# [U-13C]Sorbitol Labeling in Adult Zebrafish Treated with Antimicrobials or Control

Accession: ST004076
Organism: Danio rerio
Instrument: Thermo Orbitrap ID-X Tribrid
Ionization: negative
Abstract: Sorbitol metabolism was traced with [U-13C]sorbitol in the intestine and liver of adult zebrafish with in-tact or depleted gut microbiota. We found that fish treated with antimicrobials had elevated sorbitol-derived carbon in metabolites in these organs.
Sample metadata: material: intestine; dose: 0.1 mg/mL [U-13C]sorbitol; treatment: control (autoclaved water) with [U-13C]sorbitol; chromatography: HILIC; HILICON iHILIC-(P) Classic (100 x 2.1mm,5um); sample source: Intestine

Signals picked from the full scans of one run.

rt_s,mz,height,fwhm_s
829,68.996,6.2e3,6
829,78.959,4.5e4,3
830,611.146,7.3e3,8
830,127.002,5.5e3,2
830,162.984,4.8e3,10
831,305.072,7.3e3,7
831,196.945,6.8e3,8
831,141.021,4.8e4,4
831,141.023,1.6e4,3
831,174.951,9.8e3,3
835,174.952,2.5e4,8
835,174.948,4.2e3,11
838,78.959,6.4e4,4
838,174.953,3.3e4,2
838,141.013,1.2e4,4
839,78.959,7.5e4,2
840,174.953,3.1e4,3
840,125.899,4.3e3,10
840,89.025,8.2e4,4
841,156.950,8.6e3,18
842,166.975,1.4e4,4
844,118.993,5.3e3,7
845,78.959,6.4e4,3
845,120.038,8.1e3,11
846,202.079,2.5e4,3
847,156.991,9.4e4,14
847,78.959,5.7e4,3
847,119.037,9.3e3,7
847,256.949,5.2e3,17
847,293.178,4.2e3,8
848,114.936,2.4e4,14
849,112.052,6.1e3,11
849,89.025,1.0e5,10
849,123.902,8.3e4,17
850,155.002,6.9e4,20
850,116.935,4.4e3,6
850,78.959,5.8e4,5
851,130.087,1.8e4,17
851,75.009,4.2e3,11
852,78.959,5.4e4,8
853,159.114,6.6e3,11
854,89.025,1.0e5,3
854,526.885,1.0e4,49
854,120.038,9.4e3,16
855,125.900,3.3e4,7
855,141.014,5.7e3,4
855,442.017,9.0e3,10
856,174.952,3.4e4,8
857,89.025,1.1e5,4
859,155.002,7.4e4,12
859,275.017,9.9e3,8
861,273.001,7.9e3,10
862,78.959,4.8e4,7
862,125.900,3.1e4,10
862,89.025,1.1e5,6
862,117.020,4.6e3,12
862,101.025,4.5e3,3
863,191.014,5.7e3,8
864,174.952,2.9e4,8
865,78.959,3.9e4,5
865,116.072,6.4e3,5
865,366.984,5.1e3,10
866,111.009,1.0e5,10
866,173.009,4.9e3,13
867,78.958,4.9e3,2
867,112.052,4.9e3,11
867,89.025,1.1e5,2
868,87.009,8.8e3,5
868,191.023,1.4e4,11
868,191.025,1.3e4,8
869,87.009,1.0e4,14
869,191.027,4.5e3,7
870,191.025,1.9e4,5
870,78.959,5.5e4,5
871,125.900,3.5e4,5
875,482.961,2.0e4,10
875,402.995,5.8e3,8
876,78.959,6.6e4,6
876,125.900,4.2e4,4
877,120.038,1.2e4,9
878,174.952,2.4e4,16
878,87.009,4.9e3,3
878,141.020,9.9e3,21
879,123.902,9.7e4,39
879,182.989,9.6e4,55
879,386.033,1.4e4,10
879,176.935,4.3e3,99
881,89.025,1.2e5,8
884,112.052,1.0e4,37
884,155.002,8.5e4,43
884,78.959,5.8e4,16
886,120.038,1.5e4,8
886,112.052,4.6e3,11
886,121.031,4.3e3,12
887,371.538,8.4e3,10
888,141.020,1.4e4,21
890,94.981,4.2e4,32
890,121.031,4.3e3,11
891,120.038,1.3e4,2
894,116.935,5.4e3,4
